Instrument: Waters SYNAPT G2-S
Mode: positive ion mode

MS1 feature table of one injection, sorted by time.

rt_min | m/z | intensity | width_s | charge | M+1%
1.09 | 84.953 | 4.7e3 | 8 | - | -
1.09 | 214.914 | 2.9e3 | 6 | - | -
1.09 | 230.887 | 1.7e3 | 6 | - | -
1.09 | 110.002 | 1.0e3 | 6 | - | -
1.09 | 125.981 | 9.9e2 | 6 | - | -
1.15 | 226.949 | 5.2e3 | 5 | - | -
1.15 | 90.970 | 3.8e3 | 5 | - | -
1.15 | 158.958 | 3.1e3 | 5 | - | -
1.15 | 288.922 | 2.5e3 | 5 | - | -
1.15 | 220.931 | 1.2e3 | 4 | - | -
1.23 | 162.107 | 1.3e3 | 4 | - | -
1.25 | 170.973 | 1.8e3 | 7 | - | -
1.25 | 184.989 | 1.1e3 | 7 | - | -
1.25 | 140.961 | 1.0e3 | 7 | - | -
1.26 | 268.910 | 1.0e3 | 8 | - | -
1.72 | 102.121 | 2.8e3 | 7 | 1 | 9
3.20 | 235.987 | 1.3e3 | 8 | - | -
3.22 | 96.954 | 1.6e3 | 20 | - | -
3.56 | 280.096 | 9.6e2 | 43 | - | -
4.36 | 173.074 | 1.0e3 | 30 | - | -
4.40 | 130.059 | 3.7e4 | 6 | 1 | 11
5.01 | 217.102 | 3.8e3 | 19 | - | -
5.16 | 157.078 | 1.6e3 | 21 | 1 | 18
5.27 | 219.051 | 1.1e3 | 23 | - | -
5.30 | 157.078 | 1.7e3 | 16 | - | -
5.45 | 261.130 | 2.0e3 | 9 | 1 | 15
5.85 | 305.158 | 1.2e3 | 7 | 1 | 15
6.18 | 327.204 | 1.0e3 | 6 | 1 | 32
6.29 | 280.097 | 1.2e3 | 8 | - | -
6.40 | 213.106 | 2.5e3 | 12 | 1 | 10
6.49 | 371.231 | 1.9e3 | 6 | - | -
6.49 | 393.215 | 1.1e3 | 7 | - | -
6.65 | 277.095 | 1.4e3 | 13 | - | -
6.67 | 215.122 | 1.7e4 | 14 | 1 | 8
6.76 | 264.020 | 4.9e3 | 7 | - | -
6.76 | 248.055 | 2.3e3 | 7 | - | -
6.76 | 270.038 | 1.5e3 | 7 | - | -
6.76 | 432.289 | 1.3e3 | 8 | - | -
6.76 | 415.261 | 1.2e3 | 7 | - | -
6.76 | 126.015 | 1.1e3 | 7 | - | -
6.76 | 305.048 | 1.1e3 | 8 | - | -
6.97 | 476.318 | 1.6e3 | 5 | - | -
7.11 | 520.346 | 1.4e3 | 7 | - | -
7.25 | 564.373 | 1.6e3 | 6 | 1 | 20
7.37 | 98.955 | 1.2e3 | 62 | - | -
7.52 | 260.185 | 1.3e4 | 7 | - | -
7.59 | 182.186 | 9.7e3 | 7 | - | -
7.64 | 271.151 | 5.3e3 | 11 | 1 | 15
7.66 | 273.167 | 3.9e4 | 9 | 1 | 11
7.66 | 335.141 | 1.1e3 | 11 | - | -
7.66 | 251.184 | 9.6e2 | 8 | - | -
7.69 | 289.140 | 1.5e3 | 18 | - | -
7.72 | 217.104 | 9.5e3 | 11 | 1 | 15
7.72 | 173.076 | 7.2e3 | 11 | 1 | 11
7.72 | 111.038 | 1.8e3 | 11 | - | -
7.75 | 239.087 | 2.2e4 | 11 | 1 | 11
7.75 | 155.065 | 3.7e3 | 11 | - | -
7.75 | 137.982 | 2.4e3 | 153 | - | -
7.81 | 229.139 | 9.8e3 | 13 | 1 | 10
8.04 | 185.111 | 5.5e3 | 5 | 1 | 8
8.04 | 236.166 | 1.7e3 | 20 | - | -
8.09 | 257.135 | 1.3e4 | 7 | 1 | 11
8.22 | 177.123 | 1.6e3 | 8 | - | -
8.24 | 331.212 | 8.4e3 | 9 | 1 | 24
8.26 | 255.119 | 2.5e3 | 9 | 1 | 15
8.35 | 329.196 | 1.4e3 | 11 | - | -
8.39 | 233.076 | 1.3e4 | 9 | 1 | 12
8.39 | 149.054 | 5.4e3 | 8 | 1 | 11
8.39 | 161.091 | 2.2e3 | 9 | - | -
8.39 | 171.144 | 1.6e3 | 12 | - | -
8.39 | 105.027 | 1.5e3 | 10 | - | -
8.55 | 288.217 | 6.6e4 | 7 | 1 | 15
8.55 | 251.124 | 2.4e3 | 9 | - | -
8.55 | 277.104 | 2.3e3 | 11 | - | -
8.55 | 213.107 | 1.3e3 | 14 | - | -
8.64 | 96.954 | 4.7e3 | 195 | - | -
8.64 | 232.987 | 3.9e3 | 8 | - | -
8.64 | 234.984 | 2.1e3 | 8 | - | -
8.75 | 389.257 | 1.4e3 | 13 | - | -
8.78 | 315.180 | 4.8e3 | 8 | - | -
8.81 | 462.279 | 1.2e6 | 9 | 1 | 40
8.81 | 480.290 | 3.6e5 | 9 | 1 | 26
8.81 | 337.256 | 1.2e5 | 8 | 1 | 21
8.81 | 538.296 | 1.1e5 | 8 | 1 | 26
8.81 | 554.267 | 8.0e4 | 9 | 1 | 26
8.81 | 319.244 | 3.4e4 | 8 | 1 | 21
8.81 | 498.301 | 2.3e4 | 8 | 1 | 23
8.81 | 520.284 | 1.9e4 | 11 | 1 | 29
8.81 | 209.129 | 1.7e4 | 8 | 1 | 17
8.81 | 551.216 | 1.1e4 | 8 | - | -
8.81 | 227.140 | 9.0e3 | 8 | - | -
8.81 | 536.253 | 8.1e3 | 8 | 1 | 30
8.81 | 570.235 | 8.0e3 | 8 | 1 | 31
8.81 | 250.609 | 7.6e3 | 10 | 2 | 35
8.81 | 502.272 | 7.4e3 | 8 | - | -
8.81 | 552.222 | 7.4e3 | 8 | 1 | 38
8.81 | 413.274 | 6.8e3 | 9 | 1 | 31
8.81 | 518.240 | 6.6e3 | 8 | - | -
8.81 | 481.252 | 6.0e3 | 8 | 2 | 50
8.81 | 500.227 | 4.6e3 | 8 | - | -
8.81 | 533.204 | 4.3e3 | 10 | - | -
8.81 | 569.229 | 4.3e3 | 8 | - | -
8.81 | 420.227 | 3.9e3 | 8 | - | -
8.81 | 199.144 | 3.6e3 | 11 | - | -
8.81 | 279.109 | 3.4e3 | 10 | - | -
8.81 | 126.016 | 3.1e3 | 8 | - | -
8.81 | 534.211 | 3.0e3 | 8 | - | -
8.81 | 293.227 | 3.0e3 | 8 | - | -
8.81 | 208.060 | 3.0e3 | 8 | - | -
8.81 | 157.096 | 3.0e3 | 9 | - | -
8.81 | 152.057 | 2.9e3 | 11 | - | -
8.81 | 165.065 | 2.9e3 | 8 | - | -
8.81 | 141.064 | 2.8e3 | 8 | - | -
8.81 | 128.056 | 2.7e3 | 8 | - | -
8.81 | 368.193 | 2.7e3 | 8 | - | -
8.81 | 574.233 | 2.5e3 | 10 | - | -
8.81 | 295.206 | 2.5e3 | 8 | - | -
8.81 | 516.200 | 2.5e3 | 8 | - | -
8.81 | 225.161 | 2.3e3 | 8 | - | -
8.81 | 227.177 | 2.3e3 | 12 | - | -
8.81 | 280.111 | 2.2e3 | 10 | - | -
8.81 | 213.161 | 2.2e3 | 11 | - | -
8.81 | 159.112 | 2.1e3 | 13 | - | -
8.81 | 355.267 | 2.1e3 | 8 | - | -
8.81 | 171.112 | 2.1e3 | 9 | - | -
8.81 | 237.162 | 2.0e3 | 12 | - | -
8.81 | 185.128 | 2.0e3 | 8 | - | -
8.81 | 197.128 | 1.9e3 | 13 | - | -
8.81 | 241.156 | 1.8e3 | 12 | - | -
8.81 | 153.064 | 1.6e3 | 12 | - | -
8.81 | 295.241 | 1.5e3 | 10 | - | -
8.81 | 129.063 | 1.1e3 | 11 | - | -
8.81 | 611.241 | 1.1e3 | 8 | - | -
8.87 | 592.239 | 1.3e3 | 13 | - | -
8.90 | 430.303 | 4.1e3 | 6 | - | -
8.94 | 137.036 | 5.9e3 | 37 | 1 | 10
8.97 | 394.280 | 8.2e3 | 6 | 1 | 23
8.97 | 412.292 | 6.2e3 | 8 | - | -
8.97 | 488.332 | 4.1e3 | 6 | - | -
8.97 | 76.998 | 1.0e3 | 19 | - | -
9.00 | 313.164 | 2.4e3 | 9 | - | -
9.04 | 428.287 | 1.5e3 | 7 | - | -
9.18 | 412.293 | 1.4e6 | 11 | - | -
9.18 | 430.304 | 9.5e5 | 8 | 1 | 33
9.18 | 413.296 | 7.1e5 | 6 | 1 | 16
9.18 | 488.310 | 4.6e5 | 6 | 1 | 26
9.18 | 337.256 | 3.8e5 | 6 | 1 | 22
9.18 | 504.284 | 2.3e5 | 6 | 1 | 26
9.18 | 319.244 | 1.0e5 | 6 | 1 | 24
9.18 | 448.315 | 7.9e4 | 6 | 1 | 25
9.18 | 954.655 | 6.1e4 | 6 | - | -
9.18 | 209.129 | 4.3e4 | 6 | 1 | 19
9.18 | 227.140 | 2.2e4 | 8 | 1 | 17
9.18 | 199.144 | 1.1e4 | 8 | - | -
9.18 | 213.161 | 1.1e4 | 6 | 1 | 18
9.18 | 211.145 | 1.1e4 | 6 | - | -
9.18 | 183.113 | 1.0e4 | 6 | - | -
9.18 | 293.227 | 9.8e3 | 6 | - | -
9.18 | 295.207 | 9.8e3 | 6 | - | -
9.18 | 165.065 | 9.2e3 | 6 | - | -
9.18 | 179.081 | 8.8e3 | 6 | - | -
9.18 | 519.242 | 8.8e3 | 11 | - | -
9.18 | 394.281 | 8.6e3 | 13 | 1 | 28
9.18 | 225.161 | 8.6e3 | 6 | - | -
9.18 | 141.064 | 8.2e3 | 6 | - | -
9.18 | 223.145 | 7.9e3 | 6 | - | -
9.18 | 355.267 | 7.9e3 | 10 | 1 | 29
9.18 | 152.057 | 7.9e3 | 13 | - | -
9.18 | 157.096 | 7.4e3 | 8 | - | -
9.18 | 128.056 | 7.4e3 | 6 | - | -
9.18 | 185.128 | 6.4e3 | 6 | - | -
9.18 | 159.112 | 6.4e3 | 6 | - | -
9.18 | 169.096 | 6.3e3 | 6 | - | -
9.18 | 370.243 | 6.3e3 | 6 | - | -
9.18 | 227.177 | 6.3e3 | 10 | - | -
9.18 | 171.112 | 6.0e3 | 6 | - | -
9.18 | 309.259 | 5.9e3 | 10 | - | -
9.18 | 178.073 | 5.7e3 | 6 | - | -
9.18 | 197.128 | 5.4e3 | 8 | - | -
9.18 | 237.162 | 5.3e3 | 6 | - | -
9.18 | 241.193 | 5.0e3 | 6 | - | -
9.18 | 153.064 | 4.9e3 | 6 | - | -
9.18 | 241.157 | 4.9e3 | 6 | - | -
9.18 | 229.156 | 4.9e3 | 6 | - | -
9.18 | 143.080 | 4.8e3 | 6 | - | -
9.18 | 142.071 | 4.8e3 | 13 | - | -
9.18 | 181.097 | 4.5e3 | 6 | - | -
9.18 | 304.192 | 4.5e3 | 6 | - | -
9.18 | 243.173 | 4.4e3 | 6 | - | -
9.18 | 167.080 | 4.2e3 | 8 | - | -
9.18 | 524.246 | 4.0e3 | 10 | 1 | 22
9.18 | 195.113 | 3.9e3 | 6 | - | -
9.18 | 145.095 | 3.8e3 | 6 | - | -
9.18 | 316.192 | 3.8e3 | 10 | - | -
9.18 | 263.179 | 3.8e3 | 6 | - | -
9.18 | 277.195 | 3.5e3 | 6 | - | -
9.18 | 129.063 | 3.5e3 | 6 | - | -
9.18 | 170.102 | 2.8e3 | 8 | - | -
9.18 | 201.160 | 2.6e3 | 13 | - | -
9.18 | 187.143 | 2.5e3 | 6 | - | -
